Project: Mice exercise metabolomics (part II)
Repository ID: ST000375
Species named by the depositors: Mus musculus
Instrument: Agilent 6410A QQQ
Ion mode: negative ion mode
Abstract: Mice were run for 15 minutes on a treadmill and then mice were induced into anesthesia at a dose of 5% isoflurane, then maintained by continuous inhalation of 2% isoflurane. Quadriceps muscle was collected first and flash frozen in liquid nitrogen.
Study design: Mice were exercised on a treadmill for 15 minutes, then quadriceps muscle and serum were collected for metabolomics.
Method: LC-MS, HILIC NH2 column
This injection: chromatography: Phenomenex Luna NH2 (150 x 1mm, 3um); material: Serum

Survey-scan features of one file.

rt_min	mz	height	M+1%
15.89	683.026	8.5e3	-
15.89	505.025	8.2e3	-
15.89	293.085	7.1e3	13
15.93	1048.998	1.4e4	-
15.93	645.070	7.9e3	-
15.93	700.002	6.8e3	-
15.94	283.022	1.1e4	-
15.94	311.016	8.7e3	-
15.96	291.081	3.3e5	12
15.96	718.980	3.3e4	-
15.96	284.030	1.2e4	-
15.98	329.026	5.5e5	-
15.98	989.067	2.0e4	37
15.98	1027.020	1.8e4	39
15.99	660.050	3.0e4	32
15.99	331.029	1.5e4	-
15.99	513.012	1.1e4	-
15.99	1086.951	7.9e3	-
15.99	1050.000	6.9e3	-
16.01	494.035	1.1e4	41
16.01	720.982	6.8e3	-
16.03	333.019	1.2e4	-
16.03	239.034	9.5e3	-
16.04	659.047	1.3e5	-
16.04	330.029	6.1e4	-
16.06	678.022	8.6e3	50
16.08	1064.973	1.1e4	-
16.11	697.000	7.2e4	25
16.13	756.935	1.4e4	-
16.14	734.954	2.9e4	27
16.16	366.980	1.4e5	12
16.19	422.944	1.2e4	18
16.19	772.909	9.4e3	30
16.28	827.056	8.4e3	27
16.29	497.034	8.6e4	13
16.29	495.032	3.9e4	-
16.29	496.034	3.8e4	-
16.29	534.989	1.3e4	19
16.29	353.004	7.0e3	-
16.31	674.024	3.1e4	24
